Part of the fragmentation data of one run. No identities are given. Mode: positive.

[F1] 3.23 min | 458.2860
194.0149, 70
209.9969, 10
240.0493, 13
256.0077, 50
257.0625, 9
258.0235, 25
273.9911, 60
274.9196, 36
275.1431, 17
275.8877, 18
276.3072, 18
291.9404, 23
295.1581, 13
330.0159, 100
331.0306, 32
342.0139, 9
396.0800, 9
400.0685, 11

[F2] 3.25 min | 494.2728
252.9346, 6
276.9053, 8
292.9552, 20
293.9991, 4
327.8756, 4
328.8127, 6
365.9857, 20
403.0863, 6
414.0986, 7
421.0397, 9
430.1096, 6
435.9956, 6
457.1133, 6
458.1051, 100
459.0993, 45
475.1385, 8
476.1031, 14
477.0622, 18

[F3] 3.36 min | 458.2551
194.0162, 47
240.9292, 24
254.9762, 77
255.9709, 70
256.9643, 28
273.9462, 48
275.0053, 54
275.7023, 25
312.0126, 28
330.0979, 70
331.0835, 42
358.1091, 31
400.0861, 98
401.0416, 44
410.9933, 35
430.2362, 38
439.2311, 63
441.1504, 100

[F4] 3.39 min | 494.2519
276.9415, 27
328.3969, 15
332.0442, 21
333.0004, 17
334.1226, 16
365.9497, 32
420.9217, 19
422.0398, 15
430.0538, 16
430.9651, 15
432.0492, 14
457.1564, 21
458.0795, 100
459.0639, 21
464.0343, 22
475.1747, 27
476.0389, 44
477.0476, 36

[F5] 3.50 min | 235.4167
105.0066, 16
106.9917, 15
119.0758, 13
135.0876, 13
153.0031, 49
161.0072, 24
165.1189, 23
175.0723, 30
179.1052, 35
189.1379, 45
191.0959, 16
193.1035, 26
199.1768, 13
203.0822, 18
207.1066, 34
215.1027, 16
215.9674, 13
217.1027, 100

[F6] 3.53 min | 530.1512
247.0332, 29
400.1600, 81
414.8494, 24
444.0345, 20
454.9818, 55
467.0292, 24
471.0705, 29
471.9069, 39
483.0162, 27
485.0158, 23
493.9442, 65
494.1721, 20
494.9729, 22
511.0452, 34
511.9381, 52
512.2164, 31
512.9961, 100
514.0366, 26

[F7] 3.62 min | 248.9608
123.0061, 6
125.1358, 4
150.9312, 4
156.0704, 6
163.0596, 5
171.0720, 6
175.0453, 12
179.0500, 12
189.0468, 26
200.9163, 7
203.0405, 11
207.0930, 6
211.0200, 5
213.0796, 8
219.0639, 6
229.0901, 20
230.0532, 13
231.1067, 100

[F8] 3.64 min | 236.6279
135.0996, 13
145.1156, 12
147.0684, 13
151.0296, 14
153.0338, 26
159.0537, 9
163.0853, 10
171.1103, 9
175.0414, 18
179.0036, 16
189.1161, 32
193.0712, 23
198.9647, 8
199.1540, 19
207.0739, 13
217.0607, 100
218.0430, 10
219.0676, 24

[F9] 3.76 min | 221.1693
110.9295, 29
111.1135, 23
133.0844, 23
135.0150, 24
139.0215, 24
145.0690, 21
148.9282, 16
159.1118, 30
161.0220, 24
172.9909, 19
175.1060, 77
183.0844, 75
190.9812, 69
191.1933, 19
201.1198, 58
203.0579, 100
203.7793, 73
204.1752, 16

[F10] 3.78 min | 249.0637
107.0809, 5
119.0642, 5
137.0864, 26
151.1106, 8
165.1353, 9
171.0390, 7
175.0507, 13
177.0631, 5
179.0330, 7
185.1240, 6
187.0956, 6
189.0647, 27
193.0234, 10
211.1653, 10
213.0976, 15
229.0828, 100
230.1050, 11
231.1185, 77

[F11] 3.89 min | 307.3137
119.9818, 13
147.0232, 16
160.1088, 12
165.0304, 29
177.1741, 15
189.0217, 12
204.9603, 14
207.0872, 94
223.9597, 11
245.0240, 15
247.1293, 19
264.1279, 24
288.0450, 12
289.0580, 100
289.2775, 13
290.0715, 24
291.1749, 12
291.9370, 16

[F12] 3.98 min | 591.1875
305.1875, 2
306.0422, 2
307.0905, 100
308.0963, 16
531.1130, 2
559.1727, 13
560.1495, 8
572.0479, 2
574.0671, 2

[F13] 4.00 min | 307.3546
165.0431, 48
188.0366, 21
207.0559, 56
222.9250, 24
235.1502, 20
235.9580, 20
247.1112, 48
247.8583, 29
248.9532, 15
252.9300, 18
263.9369, 25
271.1234, 16
276.8969, 25
278.0139, 17
278.2295, 21
288.0689, 33
289.2013, 100
290.0639, 79

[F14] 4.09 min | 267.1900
163.0324, 15
168.0508, 12
175.0216, 14
181.0529, 11
189.0585, 25
201.0468, 25
203.1142, 12
207.0732, 15
213.0153, 9
219.0352, 12
219.9798, 12
229.0193, 15
229.9635, 12
231.0260, 36
235.0349, 8
247.0944, 87
248.0595, 29
249.0665, 100

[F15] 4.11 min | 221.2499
110.9931, 53
119.1378, 88
133.0842, 23
138.1787, 13
145.0670, 36
149.1717, 30
159.0657, 27
161.1300, 30
163.1469, 24
170.9903, 12
174.1781, 19
177.2086, 13
180.0959, 25
180.9908, 17
191.0143, 60
193.0846, 38
201.0612, 100
202.1677, 40

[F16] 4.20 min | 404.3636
344.0640, 2
358.1718, 13
359.1646, 3
360.1347, 2
362.1942, 3
376.1653, 100
377.1316, 23
385.0384, 2
386.1255, 8
387.1878, 3
388.1873, 4

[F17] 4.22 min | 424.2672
229.1172, 3
376.1779, 3
386.1714, 4
404.2407, 18
405.1809, 6
406.1413, 100
407.1520, 25

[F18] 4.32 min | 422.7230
158.0509, 6
170.1413, 4
213.0832, 14
219.1351, 4
229.1090, 7
296.1161, 3
344.1408, 3
345.1472, 3
358.1727, 7
375.1187, 3
376.1312, 7
386.1447, 6
387.1400, 3
388.1150, 16
403.1211, 4
404.1559, 48
405.1607, 11
406.1750, 100

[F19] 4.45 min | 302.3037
103.0948, 28
119.1368, 4
120.0572, 100
121.0378, 4
137.1234, 9
143.9978, 6
165.0750, 22
183.0944, 18
197.0965, 5
214.0989, 4
242.0485, 18
243.0597, 18
256.0949, 25
257.1054, 5
260.0926, 24
283.0616, 20
284.0968, 31
285.0670, 19

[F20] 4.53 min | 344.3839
118.0246, 12
136.0582, 25
147.1468, 10
197.0834, 8
223.0612, 17
224.0841, 7
241.0009, 24
261.2484, 9
266.0488, 17
267.1228, 14
284.0836, 100
284.9998, 8
285.1884, 9
302.1952, 18
324.6781, 8
326.0550, 72
327.0595, 25
327.9829, 11

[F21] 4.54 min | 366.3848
175.0822, 2
232.0867, 28
233.0863, 14
234.0886, 2
281.0267, 100
282.0422, 11

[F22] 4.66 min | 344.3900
103.0723, 11
120.0590, 49
161.0200, 16
189.0439, 22
207.1020, 40
241.0175, 15
251.0621, 18
266.0934, 20
266.8990, 17
284.0871, 60
285.1107, 25
299.0430, 11
301.1095, 10
302.0863, 57
303.0493, 8
325.0801, 33
326.1170, 100
327.1214, 41

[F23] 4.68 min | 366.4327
175.0558, 4
231.1350, 6
232.0764, 20
233.0985, 13
234.1687, 4
247.0767, 21
248.1094, 4
249.0752, 22
273.1672, 4
281.0138, 100
282.0610, 14
293.0917, 4
322.1357, 4
338.1605, 9
339.2575, 5
347.1146, 17
348.0471, 10
349.1187, 8

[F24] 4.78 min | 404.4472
290.1164, 5
318.1076, 12
340.2324, 2
342.1519, 2
358.1792, 15
359.1528, 4
368.1121, 2
376.1579, 100
377.1779, 26
385.1396, 2
386.1527, 18
387.1514, 7
388.1299, 8

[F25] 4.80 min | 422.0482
158.1232, 4
170.0949, 8
188.0897, 5
217.1067, 10
228.0865, 7
229.0769, 5
245.0841, 5
247.0847, 7
314.1089, 4
342.1500, 5
374.2058, 7
376.1613, 5
384.1095, 14
386.0335, 4
402.1737, 64
403.1791, 22
404.1547, 100
405.1289, 20

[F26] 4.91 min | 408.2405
187.1349, 8
205.0346, 5
215.0729, 9
217.1396, 6
233.1415, 63
234.1163, 6
344.1639, 9
346.1676, 23
347.2028, 5
354.1917, 7
362.2096, 19
372.1272, 30
373.1897, 5
388.1886, 22
389.1953, 12
390.1508, 100
391.1570, 25
399.1925, 15

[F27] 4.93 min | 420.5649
140.0703, 10
158.0969, 10
168.0638, 8
170.0494, 8
176.0495, 22
188.0865, 8
189.0337, 9
200.0651, 8
217.0621, 13
228.0626, 16
245.0711, 14
314.1987, 8
374.1769, 17
384.1129, 17
390.2060, 10
402.1179, 100
403.1622, 21
404.1349, 24

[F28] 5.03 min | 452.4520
186.0513, 3
402.2250, 6
403.1046, 3
418.2224, 3
420.1530, 100
421.1206, 19
422.1835, 6
433.1937, 6
434.1550, 40
435.1362, 12
436.1524, 8

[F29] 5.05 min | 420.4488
161.0752, 7
170.0590, 13
176.0467, 6
188.0882, 10
200.0513, 10
228.1080, 14
262.1172, 12
356.1400, 7
362.1325, 15
371.0815, 8
374.2283, 10
384.1620, 13
390.1379, 7
392.1203, 7
401.1743, 28
402.1344, 100
403.1474, 30
404.1944, 29

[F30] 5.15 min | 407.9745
170.0738, 2
187.1077, 4
231.1135, 4
233.1097, 5
234.0727, 3
249.1628, 3
328.1637, 8
342.1252, 7
354.1193, 5
360.1880, 13
361.1928, 3
362.2038, 3
370.1454, 3
372.2046, 8
388.1894, 42
389.2310, 9
390.1725, 100
391.1478, 20

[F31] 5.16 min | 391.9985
203.0957, 9
233.1019, 19
326.1557, 10
328.1490, 37
329.1456, 9
336.1157, 15
344.1831, 38
346.1710, 83
347.0989, 17
354.1090, 24
355.1638, 10
362.1949, 21
364.1812, 50
365.1772, 10
372.1643, 100
373.1198, 30
374.1246, 71
375.1366, 11

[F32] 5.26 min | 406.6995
140.0798, 3
158.0973, 3
186.0119, 12
203.0482, 4
249.0984, 6
312.1257, 4
328.1869, 20
342.0981, 11
346.1587, 3
360.1458, 32
361.2178, 6
370.1760, 7
372.1429, 10
378.1941, 7
379.2539, 4
388.1606, 100
389.1719, 20
390.1708, 39

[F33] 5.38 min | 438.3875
388.1765, 16
389.2065, 8
406.1905, 100
407.2086, 26
408.2197, 3
420.1580, 62
421.2198, 15

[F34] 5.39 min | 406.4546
186.0225, 7
203.1454, 7
231.1571, 7
324.0857, 6
328.1818, 16
342.1794, 7
344.1479, 6
354.1744, 19
360.1578, 24
361.2000, 7
362.1668, 8
372.1583, 16
377.1663, 12
378.2429, 20
387.1893, 24
388.1392, 100
389.1646, 20
390.0920, 43

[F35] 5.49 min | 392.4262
242.0822, 4
254.1115, 6
256.1500, 4
266.1191, 3
270.0743, 5
284.0763, 10
310.1139, 8
328.1817, 4
336.0999, 19
337.1161, 3
346.1511, 15
350.1061, 5
356.1655, 4
364.1678, 100
365.1707, 20
366.1926, 3
374.1270, 54
375.1148, 10

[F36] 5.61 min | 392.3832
254.1092, 5
266.1130, 5
270.0987, 4
280.1037, 4
284.0707, 14
285.1028, 4
310.1153, 9
328.1766, 8
336.1381, 17
346.1734, 61
347.1549, 14
356.1496, 8
362.2139, 6
364.1742, 89
365.1852, 19
372.1760, 5
374.1634, 100
375.1637, 27

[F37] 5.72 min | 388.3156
252.0887, 6
266.0809, 3
280.0981, 9
281.0515, 2
294.1313, 3
306.1872, 4
318.1133, 3
324.1479, 2
332.1626, 11
333.1321, 3
342.1772, 13
343.2211, 6
346.1540, 3
360.1766, 100
361.1617, 23
362.1986, 3
370.1762, 43
371.1544, 10

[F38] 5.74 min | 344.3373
109.0729, 33
161.1140, 21
185.1155, 49
203.0520, 45
213.1228, 56
222.2406, 22
225.0495, 24
231.0788, 43
249.0037, 30
271.0670, 27
283.1553, 24
299.0088, 23
301.0143, 32
309.1810, 21
312.1252, 21
325.1079, 100
326.1416, 52
327.1829, 21

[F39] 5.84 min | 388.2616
200.1429, 9
246.1284, 21
278.0475, 5
280.1210, 9
294.1126, 8
322.1304, 6
332.1349, 10
340.1743, 18
342.1872, 15
344.1801, 6
358.1829, 69
359.1771, 18
360.1783, 100
361.1753, 23
368.1329, 14
369.1518, 5
370.1683, 40
371.1343, 13

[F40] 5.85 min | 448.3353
228.0334, 90
229.0513, 6
387.1860, 4
388.1659, 5
393.1430, 3
402.2423, 10
403.1834, 4
412.1404, 4
413.1297, 4
417.1300, 5
418.1552, 5
420.1913, 14
421.2434, 5
428.1861, 7
429.2355, 15
430.1822, 100
431.1766, 38
432.1430, 8

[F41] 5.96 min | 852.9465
380.2080, 2
398.3073, 10
399.3253, 4
560.3361, 2
706.4211, 100
707.3912, 42
708.2895, 8

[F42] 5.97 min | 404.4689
246.1249, 6
266.0911, 4
294.1197, 5
340.1629, 3
344.1443, 6
358.1848, 16
359.1721, 3
368.1618, 3
376.1867, 10
377.2231, 3
378.2068, 2
386.1406, 100
387.1325, 23
388.1496, 5

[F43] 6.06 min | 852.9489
380.3761, 4
398.3559, 31
399.3307, 4
432.1662, 17
444.1190, 5
445.1505, 5
446.1844, 3
561.3585, 2
706.4349, 100
707.3939, 54
708.3941, 9
708.5580, 2

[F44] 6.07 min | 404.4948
246.1250, 6
266.1228, 4
294.0421, 5
340.1541, 3
344.1722, 5
358.1574, 20
359.1659, 6
368.1530, 4
370.2461, 3
376.1806, 13
377.1603, 2
378.2166, 3
386.1476, 100
387.1375, 26
388.1320, 6

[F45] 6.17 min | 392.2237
173.0828, 6
214.2394, 6
215.1800, 15
230.1041, 9
283.9972, 5
298.1005, 13
326.1192, 15
336.1259, 8
338.1904, 7
346.1543, 100
347.1219, 24
356.1610, 17
362.1636, 8
364.1840, 61
365.1911, 13
372.1704, 11
374.1619, 95
375.1524, 14

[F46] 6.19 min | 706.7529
398.2398, 17
399.2806, 8
406.1331, 9
420.2043, 12
433.1879, 11
525.0009, 9
545.2065, 8
560.3116, 100
561.2922, 38
562.3715, 13
657.1368, 11
670.1171, 9
671.1819, 8
676.2926, 8
687.0551, 30
688.2461, 53
689.1500, 52
690.1310, 7

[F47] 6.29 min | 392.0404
215.1779, 7
217.1683, 12
231.1415, 8
326.1424, 11
336.1262, 6
338.1318, 8
344.1222, 17
346.1556, 36
348.1368, 9
354.1802, 8
356.2030, 8
362.1908, 100
363.2022, 27
364.1878, 33
372.1721, 60
373.1551, 14
374.1411, 66
375.1610, 10

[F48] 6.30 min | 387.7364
200.1324, 12
218.1275, 8
246.1080, 13
280.1381, 15
322.1641, 7
324.1812, 7
332.1106, 16
340.2088, 15
342.1113, 16
344.1052, 7
358.1732, 76
359.1721, 17
360.1590, 100
361.1594, 16
368.1676, 21
369.1842, 21
370.1464, 77
371.1208, 14

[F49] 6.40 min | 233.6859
119.1040, 6
121.0567, 3
123.1539, 3
131.0847, 6
133.1507, 6
135.0169, 4
137.1028, 5
145.1147, 10
147.0579, 4
151.1240, 9
159.0777, 20
173.0880, 5
177.0473, 11
185.1397, 6
187.1326, 23
189.1393, 5
197.0974, 9
215.1001, 100

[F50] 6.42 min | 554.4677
215.1010, 7
288.0423, 11
289.0946, 91
388.1437, 10
417.1267, 10
421.2140, 7
488.1317, 8
500.0433, 9
501.1335, 12
506.1516, 8
508.1917, 10
518.1365, 43
519.1416, 54
520.1392, 17
535.2209, 44
536.1598, 100
537.1504, 78
538.1750, 49

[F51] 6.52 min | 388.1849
246.0375, 5
252.0819, 7
280.1021, 7
306.1400, 5
324.1979, 4
332.1307, 17
333.1808, 7
340.2089, 6
342.1916, 32
343.1871, 7
344.1369, 4
358.1884, 18
359.1947, 7
360.1800, 100
361.1754, 22
368.1162, 4
370.1710, 52
371.1547, 14

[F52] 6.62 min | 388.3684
212.1306, 2
230.1022, 2
238.0806, 3
252.1031, 7
266.1029, 2
278.1066, 3
280.0904, 11
306.1127, 5
324.1894, 3
332.1493, 14
333.1455, 3
342.1939, 10
346.1694, 6
360.1827, 100
361.2149, 23
370.1747, 41
371.1779, 12
372.1393, 2

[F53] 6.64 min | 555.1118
289.0961, 100
290.1128, 11
341.0915, 4
388.1589, 49
389.2226, 9
406.2557, 7
431.1819, 6
493.2068, 5
495.1267, 6
502.1988, 4
519.3181, 6
523.2192, 4
525.1592, 6
527.2104, 10
536.1510, 37
537.1215, 25
538.1671, 28
539.1968, 9

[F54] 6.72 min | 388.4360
230.1270, 2
238.1352, 2
252.0900, 6
266.1000, 3
280.0872, 10
281.1507, 3
306.1613, 3
318.1010, 3
332.1091, 12
333.1589, 2
342.1690, 7
346.1050, 3
360.2065, 100
361.1821, 24
370.1592, 39
371.1501, 9
372.1194, 2

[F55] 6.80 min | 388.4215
238.0667, 3
252.1276, 5
280.0869, 8
318.1144, 2
332.0936, 12
342.1524, 21
343.2003, 4
346.1461, 2
360.1754, 100
361.1828, 22
370.1630, 40
371.1569, 7

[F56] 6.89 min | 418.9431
169.0706, 25
170.0814, 3
203.1868, 3
263.1248, 3
294.0948, 3
312.0506, 15
344.0489, 4
358.2026, 10
359.2061, 3
360.1887, 3
386.1458, 100
387.1454, 23
388.1663, 9
390.1827, 4
399.1505, 5
400.1369, 4
401.1583, 6
402.1496, 20

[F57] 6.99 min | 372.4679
218.0910, 2
222.1011, 4
236.1159, 4
264.0719, 6
282.2233, 2
290.0727, 3
308.1880, 5
316.1068, 9
326.1939, 18
327.1562, 5
344.1924, 100
345.2058, 22
346.2440, 2
354.1705, 39
355.1501, 11

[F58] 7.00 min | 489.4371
255.0739, 2
257.0966, 3
339.1743, 2
340.1813, 10
357.1862, 15
358.2556, 4
382.1791, 7
399.2252, 25
400.1880, 7
472.1934, 100
473.1841, 32
474.1824, 4

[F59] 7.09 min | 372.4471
236.1199, 6
262.1310, 3
264.1368, 8
282.1767, 5
284.1223, 3
290.1562, 2
302.1912, 3
308.1506, 3
316.1228, 15
317.1572, 3
326.2065, 56
327.1990, 15
336.1480, 6
337.1212, 2
344.1801, 100
345.1974, 20
354.1847, 51
355.1481, 11

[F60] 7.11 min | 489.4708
257.0735, 4
339.1160, 5
340.1663, 12
357.1903, 15
358.2051, 5
382.1784, 7
399.1950, 20
400.2453, 4
459.1109, 9
460.1717, 3
461.1012, 3
470.2674, 4
471.1692, 5
472.2012, 100
473.1935, 32
474.1492, 4

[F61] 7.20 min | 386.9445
144.0836, 11
145.1096, 2
200.1436, 38
201.1296, 8
228.1206, 7
252.0902, 2
280.1089, 4
322.1766, 6
332.1246, 3
340.1543, 21
341.1904, 5
342.1801, 3
358.1745, 100
359.1377, 21
360.1694, 31
368.1708, 2
370.1240, 10

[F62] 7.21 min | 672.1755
320.0819, 8
342.1583, 7
360.1990, 22
373.1138, 10
375.0724, 7
386.1609, 9
388.1549, 28
389.2246, 11
406.1805, 100
407.1909, 19
420.1436, 23
421.1159, 8
636.2566, 9
644.2938, 15
652.2642, 35
653.3182, 14
654.3128, 27
655.3098, 11

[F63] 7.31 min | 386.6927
200.1320, 12
228.1016, 9
246.1313, 36
278.0859, 87
279.0740, 17
280.0825, 10
292.0946, 8
322.1607, 9
330.0832, 7
332.1141, 9
340.1715, 17
344.1068, 8
350.1348, 11
358.1613, 100
359.1656, 21
360.1771, 57
368.1591, 24
370.1365, 26

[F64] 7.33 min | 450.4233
216.0966, 2
229.0998, 2
286.1678, 2
316.1770, 14
317.2264, 9
365.1580, 100
366.1295, 20
367.1358, 5
418.1326, 8
419.1800, 3

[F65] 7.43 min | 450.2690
215.0255, 6
315.1748, 10
316.1523, 15
317.1296, 9
350.1390, 7
363.1579, 14
364.1298, 17
365.1211, 100
366.0575, 20
386.0951, 8
387.0985, 9
413.1712, 6
418.1639, 21
419.1758, 8
431.1860, 43
432.1923, 41
433.1735, 17
434.2404, 11

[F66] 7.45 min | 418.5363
344.1035, 6
358.1805, 24
359.1944, 5
360.1833, 6
368.1343, 2
369.1762, 2
384.0890, 3
386.1499, 100
387.1321, 25
388.1973, 7
389.1834, 2
390.1530, 5
391.0872, 3
399.1327, 3
400.2294, 6
401.1086, 7
402.1523, 7

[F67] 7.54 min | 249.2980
171.0807, 2
173.0633, 2
175.0565, 3
181.0561, 16
191.0812, 4
201.0876, 7
203.0651, 5
204.0379, 3
207.0208, 8
213.0790, 6
219.0638, 10
231.0827, 100
232.0314, 3

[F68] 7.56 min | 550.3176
230.9842, 25
408.0284, 21
438.0610, 25
464.9971, 34
471.0464, 26
489.1814, 34
490.1020, 36
499.0493, 22
501.0174, 52
502.0539, 88
503.0049, 62
504.0149, 29
506.1249, 100
507.1047, 65
515.2074, 29
532.0870, 98
533.1196, 85
534.1879, 32

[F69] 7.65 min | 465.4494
159.0838, 4
175.0681, 5
215.1326, 17
216.1794, 4
217.1382, 7
229.1364, 8
231.1048, 13
233.1283, 21
234.1360, 4
401.3074, 6
417.2601, 4
419.2367, 8
429.2692, 19
430.2300, 8
435.2615, 4
437.2906, 4
447.2229, 100
448.2565, 26

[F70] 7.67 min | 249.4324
109.1331, 5
121.1098, 8
145.0848, 7
165.0673, 12
171.1201, 5
175.0758, 5
181.0376, 10
187.1932, 4
189.1316, 6
191.0791, 8
200.9743, 4
203.0854, 15
205.0778, 7
206.9798, 9
213.0008, 3
219.0854, 8
231.0793, 100
233.0961, 5

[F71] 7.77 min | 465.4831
159.0788, 5
175.1725, 5
215.1281, 11
217.1338, 4
229.1358, 5
231.1197, 9
233.1144, 22
253.1417, 4
255.0974, 3
401.2778, 4
402.3069, 3
419.2861, 8
429.2550, 27
430.2731, 6
435.2681, 3
437.2675, 4
447.2513, 100
448.2525, 32

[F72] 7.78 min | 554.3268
304.0657, 24
321.0618, 20
416.0976, 13
428.0670, 17
462.2087, 12
470.1145, 12
478.1511, 13
481.2391, 13
496.1461, 14
507.1734, 13
508.1181, 21
509.0829, 12
518.1307, 21
524.1399, 35
526.1762, 46
527.1527, 12
536.1344, 100
537.1475, 50

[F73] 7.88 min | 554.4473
289.0764, 51
290.1554, 24
326.2493, 16
363.1120, 22
404.1723, 16
426.1526, 24
469.1602, 16
492.0334, 15
494.2172, 16
517.1490, 15
518.1666, 23
523.1625, 19
525.1803, 18
526.1838, 18
535.1343, 58
536.2383, 67
537.2056, 100
538.2043, 63

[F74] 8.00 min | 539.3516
159.0489, 16
215.1126, 66
216.1604, 24
233.1148, 48
289.0797, 25
293.1104, 16
307.1674, 48
343.1230, 15
426.2020, 16
503.3254, 32
505.2607, 17
508.2333, 18
512.1631, 46
513.2356, 17
520.2396, 62
521.2178, 100
522.2079, 74
523.2505, 62

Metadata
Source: Fungi
Acquired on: amaZon X
Preparation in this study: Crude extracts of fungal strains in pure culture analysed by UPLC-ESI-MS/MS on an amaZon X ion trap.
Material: crude extract of pure fungal culture
Method: UPLC-ESI-MS/MS, amaZon X
Setting: root endosphere isolate
Study: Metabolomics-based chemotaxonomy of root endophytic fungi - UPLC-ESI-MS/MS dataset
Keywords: Endophytes, Fungi
